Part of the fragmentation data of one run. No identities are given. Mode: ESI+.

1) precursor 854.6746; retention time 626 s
(216.9207,12), (218.9060,11), (226.9564,14), (229.1439,7), (720.5300,7), (720.6288,15), (748.6286,7), (784.6133,7), (852.7134,8), (854.6701,100)

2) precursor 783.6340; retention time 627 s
(184.0748,7), (216.9253,7), (226.9520,32), (243.9471,7), (362.9196,7), (748.6286,16), (748.6501,19), (749.6454,7), (779.6083,7), (783.6353,100)

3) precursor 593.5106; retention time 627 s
(226.9445,7), (265.0008,4), (590.4858,4), (591.3705,5), (591.5031,17), (593.5114,100)

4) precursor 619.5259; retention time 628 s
(236.2456,3), (264.2625,13), (331.9559,4), (413.9831,3), (455.9901,4), (476.0083,3), (477.9900,3), (540.0134,8), (617.5069,7), (619.5265,100)

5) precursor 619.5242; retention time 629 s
(226.9530,3), (264.2106,3), (264.2644,16), (393.9676,4), (477.9716,3), (539.9905,7), (541.0038,2), (558.0181,3), (617.5154,3), (619.5226,100)

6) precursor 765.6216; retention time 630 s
(101.0682,3), (216.9230,4), (226.9480,6), (324.9213,2), (354.8889,2), (394.1718,2), (704.5476,2), (761.6151,2), (763.5609,3), (765.6176,100)

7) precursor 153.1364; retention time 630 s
(96.0778,10), (111.0784,8), (112.0865,5), (125.1011,15), (137.1056,5), (138.0944,5), (153.1346,100)

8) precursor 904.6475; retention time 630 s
(158.9619,15), (216.9187,8), (226.9498,45), (362.9230,29), (430.9013,13), (836.6621,100), (837.4980,6), (837.5461,9), (837.6607,63), (838.6547,17)

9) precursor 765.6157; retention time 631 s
(123.1123,2), (200.9516,3), (218.9143,4), (226.9562,5), (324.2903,2), (354.8937,3), (631.5130,3), (705.6014,2), (742.7408,3), (765.6246,100)

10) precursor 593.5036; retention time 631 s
(317.2100,4), (591.4658,8), (593.5082,100)

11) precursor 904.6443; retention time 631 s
(158.9628,17), (226.9494,55), (294.9408,8), (362.9154,13), (430.9125,7), (498.8757,6), (836.6581,100), (837.5177,5), (837.6625,49), (838.6486,12)

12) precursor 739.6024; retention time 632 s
(158.9673,7), (226.9506,11), (672.5068,7), (672.5836,29), (673.4731,6), (673.6069,14), (674.5295,6), (737.5212,6), (737.5920,9), (739.6031,100)

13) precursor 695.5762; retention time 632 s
(158.9468,6), (200.9487,8), (216.9184,12), (226.9448,26), (421.2353,6), (422.2151,6), (629.4302,5), (692.5947,6), (693.5475,5), (695.5777,100)

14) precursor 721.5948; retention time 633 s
(120.9865,2), (211.0928,2), (216.9246,3), (226.9517,10), (685.4487,3), (718.5710,2), (719.4556,2), (719.5369,2), (719.5911,2), (721.5941,100)

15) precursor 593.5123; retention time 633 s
(120.0077,8), (184.8860,8), (299.0604,5), (591.5208,7), (593.5045,100)

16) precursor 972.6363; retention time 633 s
(226.9502,35), (362.9281,12), (430.9102,8), (704.6065,12), (836.5598,17), (836.6571,100), (837.5712,13), (837.6642,49), (838.5945,9), (838.6545,17)

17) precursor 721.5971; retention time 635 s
(158.9664,2), (226.9478,7), (243.9422,2), (353.2162,3), (379.8977,2), (439.3280,2), (718.5833,2), (719.4160,2), (719.5823,1), (721.5950,100)

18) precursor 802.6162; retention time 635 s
(226.9201,5), (226.9525,35), (270.9807,7), (336.9338,5), (418.2491,15), (734.6266,100), (735.5473,14), (735.6241,30), (736.5624,5), (736.6332,12)

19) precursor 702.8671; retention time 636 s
(158.9313,5), (158.9635,28), (226.8981,5), (226.9504,100), (294.9522,5), (361.2339,4), (362.9153,9), (430.9135,6)

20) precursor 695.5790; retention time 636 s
(134.9929,6), (158.9680,6), (216.9224,16), (218.9199,5), (226.9520,40), (233.0784,6), (630.4421,5), (692.6473,5), (693.5199,8), (695.5850,100)

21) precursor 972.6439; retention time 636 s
(226.9530,57), (294.9375,20), (362.9225,26), (430.9084,35), (566.8797,8), (670.5960,8), (836.6651,100), (837.6471,72), (838.6535,27), (839.6667,8)

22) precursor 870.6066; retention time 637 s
(134.0213,6), (200.9454,8), (226.9452,27), (362.9315,8), (418.2472,7), (734.6259,100), (735.5988,24), (735.6427,34), (736.6264,12), (868.6944,45)

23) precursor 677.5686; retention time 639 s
(129.9907,2), (134.9999,3), (158.9667,1), (200.9489,17), (226.9529,3), (329.2512,2), (674.5593,2), (674.6423,2), (675.5409,3), (677.5712,100)

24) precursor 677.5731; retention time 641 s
(135.0012,3), (158.9633,2), (200.9535,17), (226.9525,3), (268.9453,2), (270.9769,5), (674.5067,2), (674.5943,2), (675.6262,4), (677.5686,100)

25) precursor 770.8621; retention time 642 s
(158.9654,14), (226.9510,100), (294.9348,6), (362.9260,23), (430.9164,6), (704.6312,20), (705.6236,5), (768.6867,5)

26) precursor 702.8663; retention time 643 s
(158.9636,24), (226.9492,100), (294.9385,8), (362.9216,12)

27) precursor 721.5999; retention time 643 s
(132.9559,5), (158.9661,9), (216.9239,5), (226.9530,20), (243.9407,10), (244.9715,4), (353.2332,5), (718.6097,4), (719.5836,31), (721.5963,100)

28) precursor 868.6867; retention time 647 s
(158.9663,10), (226.9492,40), (294.9335,7), (362.9218,5), (442.8799,4), (460.9081,4), (734.6313,21), (735.6340,10), (866.6613,5), (868.6871,100)

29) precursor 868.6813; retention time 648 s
(158.9584,9), (200.9394,5), (226.9471,36), (294.9365,9), (362.9297,6), (734.5430,5), (734.6401,11), (735.6340,7), (866.6275,5), (868.6906,100)

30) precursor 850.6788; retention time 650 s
(158.9602,4), (226.9425,9), (227.1514,4), (278.1667,4), (300.2852,4), (310.9829,4), (336.9197,5), (372.1490,6), (596.9537,4), (850.6703,100)

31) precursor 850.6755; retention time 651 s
(135.0033,3), (158.9598,5), (216.9352,3), (226.8941,3), (226.9520,15), (362.9046,3), (713.6022,3), (718.6421,3), (848.6799,4), (850.6715,100)

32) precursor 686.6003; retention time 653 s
(158.9584,3), (299.2859,3), (317.2073,17), (318.2119,4), (319.2197,3), (616.5596,3), (619.5125,11), (620.5381,7), (684.4667,4), (686.6025,100)

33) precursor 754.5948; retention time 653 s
(619.5309,8), (686.6049,100), (687.6001,46), (688.6070,16)

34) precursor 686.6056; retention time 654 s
(158.9671,3), (317.1613,2), (317.2080,8), (318.1690,4), (318.2097,4), (617.5396,3), (619.5297,10), (620.5377,7), (684.5801,3), (686.6030,100)

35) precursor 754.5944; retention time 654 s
(619.4759,5), (619.5242,12), (620.5121,4), (620.5431,5), (686.6057,100), (687.6114,44), (688.6159,21), (754.6016,6)

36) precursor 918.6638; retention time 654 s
(158.9587,6), (337.1101,5), (850.4495,8), (850.5213,12), (850.6779,100), (851.5469,7), (851.6855,55), (852.6961,21), (853.6856,6), (872.6717,5)

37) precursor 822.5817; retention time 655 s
(226.9493,9), (686.4566,6), (686.5023,8), (686.6063,100), (687.6105,58), (688.6185,26), (689.5320,5), (689.6056,8)

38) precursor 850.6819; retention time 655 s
(158.9696,2), (191.0235,1), (213.0087,1), (226.9420,1), (363.9130,1), (484.3366,2), (686.6186,1), (688.6259,1), (718.6265,2), (850.6801,100)

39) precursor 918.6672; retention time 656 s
(158.9607,5), (226.9528,6), (850.5469,9), (850.6804,100), (851.6755,59), (852.5878,4), (852.6331,7), (852.6884,20), (853.6533,6)

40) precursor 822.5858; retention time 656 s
(158.9592,12), (225.1190,9), (226.9495,15), (686.4551,14), (686.5129,15), (686.6113,100), (687.5232,9), (687.6112,57), (688.6036,16), (689.6412,9)

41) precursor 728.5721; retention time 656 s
(660.3949,7), (660.4557,10), (660.5206,21), (660.5912,100), (661.4498,9), (661.6002,46), (662.5990,20), (685.4053,10), (685.4456,18), (686.4465,10)

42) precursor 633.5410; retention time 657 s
(158.9640,38), (226.9514,63), (233.0738,66), (234.0825,6), (264.2672,12), (265.2678,8), (307.1922,5), (631.4645,30), (631.5772,5), (633.5463,100)

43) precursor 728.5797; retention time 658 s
(660.5917,100), (661.5131,13), (661.5881,61), (662.5395,7), (662.6071,20), (663.5897,6), (685.3511,6), (685.4151,11), (685.4548,8), (686.4474,9)

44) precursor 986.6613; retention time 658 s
(158.9720,7), (226.9485,15), (294.9415,7), (850.5712,20), (850.6812,100), (851.6672,63), (852.6775,23), (984.5131,6), (984.7034,7), (984.7393,10)

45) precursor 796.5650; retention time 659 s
(657.6182,4), (660.3580,4), (660.4259,5), (660.4656,5), (660.5887,100), (661.5914,35), (662.5969,20), (663.5993,5)

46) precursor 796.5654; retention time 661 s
(226.9243,8), (656.6133,7), (657.5950,11), (660.5971,100), (661.5771,46), (661.6082,37), (662.4840,7), (662.6039,23), (663.5987,7), (794.6417,10)

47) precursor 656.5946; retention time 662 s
(162.0509,6), (226.9511,6), (654.6298,7), (656.5850,100)

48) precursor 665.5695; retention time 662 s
(158.9627,19), (226.9502,13), (252.2702,11), (264.2655,40), (282.2755,10), (311.2953,27), (337.1038,10), (662.5933,9), (663.5820,9), (665.5656,100)

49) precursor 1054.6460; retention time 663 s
(158.9608,19), (226.9480,30), (362.9258,9), (430.9163,7), (850.6729,100), (851.6819,41), (852.6941,20), (872.6022,10), (872.6639,14), (873.6741,13)

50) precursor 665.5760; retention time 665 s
(158.9573,45), (226.9497,100), (262.2444,30), (264.2654,85), (265.2774,27), (267.1089,29), (278.2772,34), (311.2989,67), (312.2972,55), (662.5619,28)

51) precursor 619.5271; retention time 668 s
(158.9608,61), (264.2628,83), (282.2662,43), (285.9627,35), (331.9592,26), (455.9716,63), (477.9859,73), (540.0089,100), (558.0061,27), (617.5650,31)

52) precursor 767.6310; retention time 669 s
(158.9636,16), (226.9488,100), (227.9486,6), (294.9366,15), (362.9250,6), (494.2724,8), (630.5039,6), (630.5754,23), (631.5862,14), (767.6393,37)

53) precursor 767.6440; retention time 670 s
(158.9503,11), (158.9696,7), (226.9485,100), (294.9438,8), (362.9243,8), (430.9115,12), (630.5732,24), (631.5802,13), (765.5970,7), (767.6348,31)

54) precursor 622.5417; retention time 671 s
(216.9227,34), (226.9354,24), (264.2664,91), (265.2596,28), (282.2717,55), (477.9941,22), (540.0016,31), (619.5244,32), (620.5282,33), (622.5491,100)

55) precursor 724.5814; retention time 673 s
(226.9494,19), (318.2083,17), (656.6071,100), (657.5598,44), (657.6087,45), (660.5635,28), (660.5922,33), (685.4344,70), (686.4353,41), (721.5056,18)

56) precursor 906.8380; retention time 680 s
(158.9640,8), (226.9513,100), (294.9384,10), (362.9277,28), (430.9117,21), (498.8952,9)

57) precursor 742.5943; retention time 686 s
(200.9506,32), (226.9524,15), (671.5674,14), (671.6217,35), (672.5963,8), (674.6063,100), (675.5181,11), (675.6028,48), (676.5576,9), (676.6043,9)

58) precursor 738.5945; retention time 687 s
(225.1037,7), (226.9528,6), (670.6099,100), (671.6135,60), (672.6221,14), (674.5992,33), (675.6000,4)

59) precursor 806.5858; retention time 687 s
(158.9454,5), (226.9506,6), (670.4456,4), (670.6045,100), (671.4919,4), (671.6149,60), (672.6212,10), (674.6025,41)

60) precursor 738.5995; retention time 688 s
(670.4798,6), (670.6099,100), (671.6094,39), (672.6154,14), (674.6047,14)

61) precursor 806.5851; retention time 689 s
(670.6114,100), (671.6122,42), (672.6170,11), (674.6002,21)

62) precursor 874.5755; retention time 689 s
(158.9609,96), (226.9531,100), (670.6159,29), (671.5970,9), (672.6034,5)

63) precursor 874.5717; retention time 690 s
(158.9635,100), (159.9685,5), (226.9515,98), (670.6080,20), (671.6144,14), (672.5970,6), (674.6016,8), (677.5728,4)

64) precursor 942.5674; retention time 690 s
(158.9641,32), (226.9504,100), (294.9386,10), (670.6155,15), (671.6186,6)

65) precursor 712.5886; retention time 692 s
(644.5941,100), (645.4772,5), (645.5961,40), (646.5959,12)

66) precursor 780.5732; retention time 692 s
(225.1087,5), (264.2077,8), (644.4383,4), (644.5976,100), (645.6014,56), (646.6095,15), (778.6983,4), (778.7509,6)

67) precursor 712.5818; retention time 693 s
(644.4409,5), (644.5936,100), (645.5112,5), (645.5941,48), (646.5919,10)

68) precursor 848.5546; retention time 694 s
(158.9303,9), (158.9633,100), (226.9484,59), (227.9499,7), (644.5955,27), (645.5982,12), (846.6788,4)

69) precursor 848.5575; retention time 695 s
(158.9635,100), (226.9501,91), (644.5905,32), (645.5947,8)

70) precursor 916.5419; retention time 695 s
(158.9637,22), (226.9508,100), (294.9356,10), (644.6049,13), (645.6027,6)

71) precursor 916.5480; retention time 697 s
(158.9636,33), (226.9508,100), (294.9332,9), (644.5931,12), (645.6146,4)

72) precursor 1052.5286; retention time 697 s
(158.9647,15), (226.9503,100), (227.9391,6), (294.9361,16), (362.9248,18), (430.9110,5), (644.5903,5)

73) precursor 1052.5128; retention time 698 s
(158.9656,12), (226.9500,100), (294.9350,16), (362.8952,7), (362.9242,10)

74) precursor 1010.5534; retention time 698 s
(158.9630,41), (226.9502,100), (228.9612,4), (294.9428,9), (362.9156,5), (644.6161,5), (670.5110,4), (670.5952,7), (670.6265,8), (671.6225,5)

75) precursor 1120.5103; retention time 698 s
(158.9628,21), (226.9486,100), (227.9503,7), (294.8859,7), (294.9359,16), (336.8979,5), (362.8907,6), (362.9256,22), (430.8995,18), (498.9022,7)

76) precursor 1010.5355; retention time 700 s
(158.9634,21), (226.9488,100), (227.9334,4), (227.9564,5), (270.9592,7), (294.9339,9), (362.9282,6), (670.6114,13), (671.6160,5)

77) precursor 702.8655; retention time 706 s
(158.9650,27), (226.9519,100), (294.9444,6), (362.9292,13)

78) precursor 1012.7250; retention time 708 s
(158.9597,26), (226.8840,6), (226.9093,11), (226.9482,100), (294.9310,10), (362.9283,8), (472.8849,6), (644.5745,8), (670.6012,10), (1012.7197,22)

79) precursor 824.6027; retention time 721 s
(226.9521,26), (294.9294,6), (322.2751,7), (688.6213,100), (689.3900,7), (689.4581,8), (689.5581,17), (689.6110,56), (690.6343,26), (691.6289,7)

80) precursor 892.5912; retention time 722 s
(158.9648,55), (200.9416,7), (226.9517,100), (227.9456,5), (251.1928,5), (294.9334,7), (362.9264,6), (420.8779,6), (688.6115,14), (689.6172,12)

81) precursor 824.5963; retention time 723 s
(200.9532,7), (226.9508,44), (352.8954,12), (362.8990,9), (688.4402,9), (688.4774,10), (688.6172,100), (689.6289,62), (690.6179,21), (822.6519,7)

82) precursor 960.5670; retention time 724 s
(158.9627,44), (226.9488,100), (294.9382,13), (688.6258,9)

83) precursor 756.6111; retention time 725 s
(158.9675,8), (200.9605,6), (216.9266,15), (226.9466,13), (454.3444,6), (688.6218,100), (689.6243,56), (690.6390,26), (691.6210,7), (752.7325,7)

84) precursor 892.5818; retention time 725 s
(158.9636,85), (159.9700,9), (200.9618,8), (226.8754,10), (226.9479,100), (243.9392,12), (420.8986,10), (688.5327,8), (688.6280,31), (689.6382,13)

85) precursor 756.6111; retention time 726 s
(216.9186,12), (226.9270,6), (226.9513,25), (352.8734,6), (352.8997,6), (430.8345,6), (688.6236,100), (689.6242,56), (690.6325,25), (710.6016,6)

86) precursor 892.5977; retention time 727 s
(158.9616,50), (216.9201,13), (226.9523,100), (270.9746,6), (294.9376,7), (352.8968,10), (362.9069,8), (420.8778,7), (688.6238,12), (689.6305,7)

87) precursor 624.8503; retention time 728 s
(158.9679,14), (200.9510,12), (216.9243,14), (218.8999,5), (226.9493,15), (477.9928,6), (540.0128,12), (558.0003,7), (622.0314,100), (623.0361,21)

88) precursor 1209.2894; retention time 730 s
(158.9601,26), (226.9473,66), (294.9283,10), (362.9330,11), (430.8988,14), (658.5627,9), (702.8724,11), (1207.1917,27), (1207.3011,86), (1209.2841,100)

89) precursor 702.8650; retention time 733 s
(158.9647,20), (184.0736,8), (226.9498,100), (362.9213,11)

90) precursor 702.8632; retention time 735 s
(158.9620,23), (184.0735,7), (226.9501,100), (362.9229,12), (430.9104,5)

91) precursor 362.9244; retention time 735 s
(158.9284,9), (158.9615,100), (159.9674,10), (226.9505,63), (360.2115,5)

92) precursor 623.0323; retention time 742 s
(393.9688,24), (413.9753,20), (415.9698,15), (455.9877,22), (475.9937,25), (477.9868,32), (540.0059,100), (541.0120,20), (558.0216,23), (623.0305,86)

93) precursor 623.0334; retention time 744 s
(331.9436,18), (393.9645,30), (413.9736,14), (415.9733,26), (455.9877,29), (475.9941,20), (477.9884,43), (540.0079,100), (558.0145,31), (623.0352,84)

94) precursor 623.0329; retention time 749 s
(393.9699,29), (413.9771,16), (415.9712,17), (455.9830,18), (475.9931,25), (477.9868,40), (540.0069,100), (541.0074,18), (558.0173,26), (623.0327,98)

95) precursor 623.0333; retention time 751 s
(331.9539,15), (393.9696,22), (413.9732,16), (415.9702,14), (455.9840,16), (475.9930,25), (477.9871,37), (540.0067,100), (558.0178,30), (623.0319,89)

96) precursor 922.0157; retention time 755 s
(301.1375,30), (302.1426,7), (540.0043,5), (622.0139,7), (644.0029,7), (706.1599,6), (714.9141,5), (738.7874,5), (790.0099,5), (922.0160,100)

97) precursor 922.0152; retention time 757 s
(301.1346,20), (302.1464,8), (622.0238,19), (792.2880,5), (849.9895,5), (922.0129,100)

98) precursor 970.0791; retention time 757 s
(197.0309,5), (211.9104,5), (349.0596,100), (350.0562,12), (367.0805,13), (450.0880,6), (621.9523,5), (643.9417,5), (644.0152,31), (645.0321,7)

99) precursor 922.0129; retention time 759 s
(193.0920,8), (246.8453,7), (271.1848,5), (301.1506,7), (622.0327,12), (625.4095,5), (678.0022,7), (922.0076,100)

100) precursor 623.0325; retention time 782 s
(331.9529,13), (393.9725,23), (413.9773,18), (415.9705,12), (455.9893,19), (475.9930,22), (477.9897,42), (540.0048,100), (558.0148,32), (623.0330,92)

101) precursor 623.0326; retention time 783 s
(331.9521,13), (393.9705,28), (413.9779,16), (415.9731,15), (455.9852,19), (475.9926,22), (477.9886,39), (540.0050,100), (558.0159,34), (623.0324,92)

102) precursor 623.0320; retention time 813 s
(393.9712,22), (413.9762,14), (415.9753,13), (455.9852,18), (475.9946,22), (477.9911,40), (540.0073,100), (541.0114,11), (558.0172,31), (623.0324,91)

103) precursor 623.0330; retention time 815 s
(331.9493,13), (393.9683,20), (413.9810,15), (415.9725,16), (455.9874,19), (475.9942,23), (477.9900,43), (540.0051,99), (558.0182,34), (623.0316,100)

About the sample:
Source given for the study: animalia
Acquired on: maXis
Preparation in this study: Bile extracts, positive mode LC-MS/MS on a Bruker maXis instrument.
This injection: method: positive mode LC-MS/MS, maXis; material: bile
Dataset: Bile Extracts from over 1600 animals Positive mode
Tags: Bile Acids, Animals, Bile Salts
Repository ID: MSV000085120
